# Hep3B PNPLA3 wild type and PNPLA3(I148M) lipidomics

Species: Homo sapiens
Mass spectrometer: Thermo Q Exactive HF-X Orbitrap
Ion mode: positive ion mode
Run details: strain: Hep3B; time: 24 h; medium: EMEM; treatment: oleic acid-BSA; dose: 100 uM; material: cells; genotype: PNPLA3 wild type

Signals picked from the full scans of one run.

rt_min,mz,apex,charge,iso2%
12.61,1552.1300,1.9e7,1,54
12.62,792.5527,1.3e8,1,15
12.64,1578.1465,1.3e7,1,59
12.67,1546.1773,8.2e7,1,52
12.69,786.5321,1.6e7,-,-
12.69,787.5178,9.4e6,-,-
12.71,786.6858,1.9e7,1,-
12.71,780.1845,8.0e6,-,-
12.72,1572.1931,7.5e7,1,49
12.74,786.6000,2.7e9,1,14
12.75,1478.1156,8.0e6,1,51
12.77,786.5147,1.8e7,-,-
12.77,808.5821,1.8e7,1,-
12.78,1504.1307,2.8e7,1,52
12.78,577.5185,2.2e7,1,9
12.78,786.6667,1.3e7,1,-
12.79,718.5374,2.5e8,1,10
12.82,836.6156,3.1e7,-,-
12.82,1462.0837,1.1e7,1,49
12.87,1530.1462,3.8e7,1,48
12.88,837.6188,1.7e7,-,-
12.90,603.5341,7.8e7,1,-
12.90,1488.0994,6.6e7,1,43
12.90,766.5349,9.5e6,1,-
12.91,744.5533,1.1e9,1,12
12.94,810.5999,2.1e8,1,-
12.97,1512.0995,2.7e7,1,43
12.98,983.8742,2.5e7,1,27
13.01,1554.1468,1.8e7,1,55
13.01,1528.1310,1.0e7,1,-
13.03,768.5534,1.2e9,1,13
13.03,1536.0997,6.7e7,1,49
13.03,627.5342,5.2e7,1,12
13.04,791.5645,2.1e7,1,8
13.05,820.5839,9.0e6,1,16
13.08,790.5609,4.3e7,-,-
13.11,794.5683,8.8e7,1,15
13.11,605.5500,8.5e6,1,12
13.17,812.6153,8.4e7,-,-
13.18,684.5557,2.6e7,1,13
13.24,808.5822,2.8e7,-,-
13.24,603.5342,8.0e6,1,-
13.26,744.5536,1.3e8,1,-
13.30,782.5671,1.6e7,1,-
13.33,758.2215,9.8e6,1,52
13.35,809.5859,1.4e7,-,-
13.36,908.6214,8.3e6,1,14
13.36,631.5655,8.0e6,1,10
13.39,756.5527,8.8e6,1,-
13.41,776.5584,1.7e7,1,17
13.52,589.4797,2.3e7,1,9
13.52,584.5244,1.4e7,1,10
13.52,1155.9703,8.2e6,1,37
13.57,748.5846,6.3e7,1,12
13.58,820.5834,1.0e7,1,-
13.63,660.5557,4.4e7,1,12
13.63,665.5110,2.5e7,1,10
13.63,758.5690,2.4e7,1,-
13.63,796.5827,2.2e7,1,16
13.63,718.5736,1.4e7,1,-
13.63,339.2890,1.1e7,-,-
13.63,681.4847,9.2e6,1,14
13.64,774.6002,1.8e8,1,13
13.64,800.6156,6.8e7,1,14
13.64,813.6188,4.2e7,1,-
13.64,732.5532,3.9e7,1,-
13.64,794.5687,3.2e7,1,-
13.66,838.6310,2.7e7,1,-
13.66,744.5896,1.7e7,1,-
13.67,770.5691,1.2e8,1,13
13.73,686.5715,2.1e7,1,11
13.73,691.5265,8.8e6,1,14
13.78,615.4954,3.2e7,1,10
13.78,610.5400,2.9e7,1,10
13.78,1208.0019,1.1e7,1,37
13.79,631.4693,1.1e7,1,12
13.81,752.5585,1.4e7,1,12
13.81,864.6473,1.2e7,1,18
13.87,782.5683,1.8e7,1,-
13.91,548.5400,1.1e7,1,-
13.91,566.5504,9.7e6,1,12
13.96,720.5896,1.2e7,1,13
13.98,641.5113,3.3e7,1,10
13.98,636.5560,3.0e7,1,10
13.98,657.4853,1.1e7,1,18
13.99,746.6053,3.4e7,1,-
14.11,796.5845,4.2e7,1,13
14.14,846.6001,1.5e7,1,21
14.17,770.5692,9.5e7,1,-
14.23,785.6528,6.0e7,1,13
14.26,810.5977,4.1e7,1,-
14.29,759.6370,4.9e7,1,12
14.32,822.5991,1.6e7,1,-
14.32,784.5835,9.3e6,1,-
14.33,836.6134,1.8e7,-,-
14.33,788.6520,9.8e6,-,-
14.33,788.6812,8.9e6,1,-
14.35,720.5533,1.5e7,1,13
14.37,762.6001,2.1e8,1,12
14.38,814.6312,5.5e8,1,14
14.38,811.6680,1.2e8,1,15
14.38,837.6163,9.0e6,-,-
14.39,772.5844,1.7e8,1,-
14.39,631.5651,8.8e6,1,13
14.41,1560.1934,9.5e6,1,49
14.42,791.6248,2.1e7,-,-
14.47,1492.1309,1.1e7,1,48
14.48,746.5690,3.7e8,1,12
14.48,605.5498,2.4e7,1,12
14.48,1534.1773,1.0e7,1,48
14.50,788.6158,7.5e8,1,14
14.50,768.5512,1.1e7,1,-
14.54,822.5997,3.8e7,1,16
14.56,832.2400,1.6e7,1,64
14.56,1150.7819,1.3e7,1,22
14.71,785.6529,4.6e7,1,14
14.71,796.5844,1.6e7,1,-
14.71,798.5987,9.3e6,1,-
14.80,840.6468,1.2e7,1,18
14.93,1134.7872,2.3e7,1,27
15.02,714.6029,1.7e7,1,14
15.02,719.5584,1.3e7,1,15
15.04,772.5849,2.9e7,1,-
15.10,799.6685,4.6e7,1,15
15.10,804.5903,1.1e7,1,18
15.12,633.4853,1.2e7,1,13
15.13,617.5113,4.1e7,1,10
15.13,1212.0339,1.7e7,1,35
15.14,1108.7715,1.6e7,1,23
15.14,1207.0785,1.3e7,1,33
15.16,612.5561,1.3e8,1,10
15.16,577.5189,4.8e7,1,9
15.16,313.2735,4.7e7,1,2
15.17,1238.0496,1.8e7,1,37
15.19,1233.0943,2.0e7,1,34
15.22,339.2892,2.3e8,1,3
15.23,638.5716,3.9e8,1,10
15.23,603.5345,1.0e8,1,11
15.23,1259.1097,3.7e7,1,37
15.23,1264.0649,2.9e7,1,38
15.23,621.5450,1.6e7,1,10
15.25,643.5268,6.9e7,1,-
15.25,659.5007,2.2e7,1,13
15.26,662.5715,6.4e7,1,12
15.26,645.5440,9.1e6,1,12
15.28,341.3049,1.0e7,1,-
15.29,667.5270,2.1e7,1,-
15.31,773.6537,1.1e7,1,14
15.35,802.6320,9.2e6,1,-
15.58,906.2593,1.3e7,1,77
15.60,799.6688,1.7e7,1,16
15.66,668.5946,2.8e7,1,10
15.66,690.6503,8.4e6,1,9
15.68,646.6130,4.3e7,1,12
15.68,628.6025,3.6e7,1,13
15.71,810.6815,2.2e7,1,14
15.75,813.6840,6.5e8,1,15
15.77,835.6656,6.0e7,1,14
15.81,774.6005,3.1e7,1,13
15.83,800.6161,4.1e7,1,-
15.87,620.5972,1.1e7,1,11
15.89,602.5865,8.8e6,1,18
15.90,784.6657,8.6e6,1,18
15.95,816.6476,3.9e7,1,14
15.96,850.6305,1.4e7,1,22
16.01,787.6686,1.4e8,1,14
16.01,842.6630,3.2e7,1,15
16.01,809.6506,1.2e7,1,16
16.12,656.5949,9.3e6,1,17
16.12,634.6131,8.7e6,1,11
16.14,616.6029,8.1e6,1,11
16.17,824.6156,1.5e7,1,20
16.44,640.5871,2.1e7,1,10
16.46,1136.8026,3.4e7,1,25
16.47,666.6028,9.1e7,1,12
16.47,367.3204,2.2e7,1,3
16.47,631.5655,2.1e7,1,11
16.47,339.2891,1.8e7,1,2
16.47,1320.1269,1.3e7,1,39
16.49,671.5581,3.4e7,1,11
16.49,687.5321,1.3e7,1,14
16.49,827.6998,1.2e7,1,17
16.55,645.5427,1.5e7,1,10
16.70,648.6286,1.1e8,1,11
16.70,630.6181,8.5e7,1,-
16.70,670.6105,4.4e7,1,12
16.70,632.6325,3.0e7,1,10
16.70,692.6660,1.2e7,1,12
16.73,801.6843,4.7e7,1,15
16.75,967.8797,1.4e7,1,27
16.86,606.6181,1.7e7,1,9
16.87,622.6131,1.8e7,1,11
16.87,604.6026,1.6e7,1,-
16.87,644.5952,1.4e7,1,9
16.96,828.6477,1.7e7,1,16
17.07,812.6973,1.3e7,-,-
17.11,648.6288,2.5e7,1,15
17.11,630.6183,2.2e7,1,11
17.11,670.6105,1.9e7,1,13
17.11,841.7161,8.2e6,1,16
17.13,802.6318,9.7e6,1,15
17.24,844.6786,8.0e6,1,-
17.29,852.6469,9.6e6,1,18
17.30,870.6942,1.2e7,1,19
17.33,815.6999,1.5e8,1,15
17.33,967.8800,3.0e7,1,25
17.35,837.6817,9.5e6,1,17
17.41,636.6287,1.1e7,1,12
17.41,618.6181,1.0e7,1,-
17.41,658.6113,8.9e6,1,14
17.48,1266.1307,1.2e7,1,43
17.58,634.6497,2.2e7,1,11
17.72,608.6340,1.0e7,1,10
17.88,634.6487,2.3e7,1,11
17.89,650.6443,5.8e7,1,12
17.89,632.6339,4.7e7,1,-
17.89,672.6263,2.6e7,1,12
18.06,830.6633,1.2e7,1,18
18.19,812.6548,1.6e7,1,17
18.20,890.7801,1.5e7,1,-
18.22,864.7643,8.3e6,1,-
18.42,1440.9896,8.6e6,1,46
18.43,764.6757,1.0e7,1,17
18.52,882.7328,3.4e7,1,22
18.58,636.6649,1.4e7,1,10
18.58,892.7947,1.3e7,1,24
18.58,918.8112,1.3e7,1,34
18.66,916.7386,8.3e6,1,-
18.69,890.7797,1.1e7,1,-
18.70,942.7544,1.3e7,1,24
18.73,1416.9895,1.7e7,1,43
18.73,790.6915,1.3e7,1,-
18.74,840.7072,1.4e7,1,-
18.77,866.7230,3.2e7,1,-
18.77,383.3304,1.5e7,1,-
18.80,1443.0052,2.9e7,1,41
18.85,892.7386,4.2e7,1,-
18.88,968.7700,2.2e7,1,25
18.89,942.7545,1.0e7,1,-
18.91,1469.0209,1.9e7,1,43
18.91,919.7562,1.5e7,1,-
18.98,816.7070,3.4e7,1,-
18.99,842.7228,5.5e7,1,-
18.99,847.6775,8.5e6,1,18
19.05,771.6467,1.3e7,1,16
19.07,766.6916,1.3e8,1,16
19.08,944.7699,3.0e7,1,-
19.08,740.6759,2.9e7,1,12
19.10,792.7071,1.9e8,1,18
19.10,994.7853,3.4e7,1,28
19.10,797.6622,1.5e7,1,17
19.10,918.8112,1.2e7,1,-
19.10,521.4562,8.4e6,-,-
19.11,968.7700,1.8e7,1,-
19.11,1419.0053,1.6e7,1,38
19.13,918.7541,2.0e7,1,-
19.13,804.7794,9.8e6,1,16
19.13,906.7541,8.1e6,1,24
19.17,823.6781,1.2e7,1,-
19.19,868.7383,9.4e7,1,-
19.19,1445.0207,3.4e7,1,42
19.22,894.7539,1.3e8,1,24
19.22,899.7092,8.7e6,1,22
19.25,818.7227,1.6e8,1,18
19.28,880.7169,9.8e7,1,20
19.28,863.6905,3.1e7,1,22
19.28,1471.0360,3.0e7,1,44
19.28,907.7259,1.0e7,1,23
19.29,856.7383,9.1e6,1,-
19.31,970.7850,9.6e7,1,26
19.31,918.8111,2.3e7,1,22
19.32,944.7695,4.3e7,1,-
19.32,892.7953,1.1e7,1,27
19.34,996.8004,3.4e7,1,33
19.35,849.6932,8.8e6,1,-
19.37,844.7380,1.3e8,1,20
19.38,894.7537,3.2e8,1,-
19.38,806.7224,5.2e7,1,18
19.38,701.6187,3.9e7,-,-
19.38,780.7067,3.7e7,1,15
19.38,899.7091,1.8e7,1,-
19.41,868.7380,7.5e7,1,-
19.43,920.7693,6.4e8,1,22
19.43,575.5026,9.2e6,1,-
19.44,925.7243,2.7e7,1,22
19.44,681.6500,1.4e7,-,-
19.44,941.6985,1.1e7,1,28
19.46,833.7413,2.4e7,-,-
19.49,946.7851,1.6e8,1,27
19.49,908.7695,1.6e7,1,-
19.49,1022.8158,9.6e6,1,27
19.50,832.7380,4.1e7,-,-
19.50,882.7543,1.4e7,1,-
19.50,996.8003,1.4e7,1,-
19.50,951.7407,9.5e6,1,20
19.51,858.7537,2.4e7,1,-
19.51,834.7450,8.8e6,-,-
19.53,972.8004,5.4e7,1,29
19.56,1447.0360,2.4e7,1,41
19.58,875.7089,2.0e7,1,18
19.59,870.7537,4.6e8,1,22
19.59,1473.0512,2.0e7,1,44
19.60,844.7379,1.2e8,-,-
19.60,901.7244,1.7e7,1,24
19.62,896.7692,5.0e8,1,22
19.66,825.6933,1.9e7,1,19
19.68,934.7845,2.4e7,1,21
19.69,820.7380,1.1e9,1,18
19.69,794.7225,6.4e8,1,17
19.69,549.4872,4.7e7,1,10
19.69,521.4559,4.3e7,1,-
19.69,1597.4274,3.4e7,1,65
19.69,908.7693,2.4e7,1,-
19.69,495.4402,2.1e7,1,-
19.69,1571.4120,1.6e7,1,80
19.69,799.6773,1.1e7,1,15
19.71,575.5027,4.9e7,1,-
19.71,1623.4429,4.1e7,1,65
19.71,1649.4584,2.9e7,1,72
19.71,523.4721,1.5e7,1,-
19.71,577.5180,1.3e7,-,-
19.72,768.7068,9.3e7,1,15
19.74,846.7538,9.5e8,1,19
19.74,547.4715,2.7e7,1,-
19.74,998.8159,1.7e7,1,30
19.77,922.7850,4.7e8,1,23
19.77,1675.4738,2.1e7,1,69
19.77,1751.5063,1.0e7,1,88
19.80,896.7692,3.1e8,1,-
19.80,1701.4889,1.4e7,1,71
19.80,601.5183,1.0e7,1,-
19.80,573.4869,9.3e6,1,-
19.80,1725.4921,8.8e6,1,-
19.81,872.7694,5.7e8,1,19
19.81,983.8745,1.1e7,-,-
19.83,870.7538,3.7e7,1,-
19.83,1024.8319,2.8e7,1,32
19.83,851.7090,1.8e7,1,21
19.86,998.8161,1.7e7,1,-
19.87,910.7849,5.5e7,1,25
19.87,884.7693,5.2e7,1,21
19.87,877.7249,1.6e7,1,-
19.89,914.7773,1.1e7,1,25
19.90,903.7402,1.0e7,1,-
19.92,936.8004,2.9e7,1,26
19.92,972.8003,2.8e7,1,-
19.93,953.7562,1.7e7,1,-
19.93,1475.0674,1.3e7,1,-
19.93,969.7287,8.9e6,1,-
19.95,948.8007,1.2e9,1,24
19.95,1879.5698,1.4e7,1,87
19.96,1853.5533,1.2e7,1,93
19.98,922.7851,7.2e8,1,-
19.98,1765.5208,9.4e6,1,80
19.99,860.7694,2.2e8,1,19
19.99,834.7538,2.1e8,1,19
19.99,808.7381,1.1e8,1,17
19.99,577.5184,1.5e7,1,-
19.99,927.7412,1.3e7,1,-
19.99,535.4714,7.9e6,1,-
20.01,896.7695,1.1e8,1,-
20.01,782.7222,1.9e7,1,17
20.02,1000.8319,3.0e7,1,29
20.02,962.8156,8.5e6,1,33
20.04,846.7539,1.6e8,1,-
20.04,974.8162,3.9e7,1,-
20.04,1026.8477,1.2e7,1,24
20.04,877.7249,9.1e6,-,-
20.04,686.6270,8.4e6,-,-
20.05,886.7852,1.4e8,1,23
20.05,820.7379,2.2e7,1,-
20.05,702.6217,1.9e7,-,-
20.11,929.7558,2.8e7,1,23
20.11,980.8263,1.2e7,1,-
20.11,945.7296,9.7e6,1,26
20.13,924.8007,1.7e9,1,23
20.13,1831.5686,3.7e7,1,103
20.14,1805.5528,2.7e7,1,98
20.14,912.7999,1.5e7,1,-
20.14,1857.5840,1.5e7,1,85
20.14,625.5183,1.3e7,1,-
20.14,903.7401,1.0e7,1,-
20.16,898.7850,7.8e8,1,21
20.16,950.8159,5.4e8,1,26
20.16,976.8311,3.4e7,1,-
20.16,1779.5367,1.2e7,1,-
20.17,1755.5369,2.3e7,1,-
20.17,1729.5202,1.5e7,1,-
20.19,1758.5470,1.1e7,-,-
20.20,829.7975,2.1e8,1,15
20.20,603.5339,7.6e7,1,11
20.20,1660.5347,2.4e7,1,64
20.20,1686.5530,1.9e7,1,67
20.20,570.5463,1.6e7,1,-
20.20,828.7902,1.3e7,-,-
20.20,853.7251,1.2e7,-,-
20.22,848.7696,1.7e9,1,19
20.22,549.4872,1.0e8,1,7
20.25,874.7852,2.1e9,1,20
20.25,822.7539,6.6e8,1,17
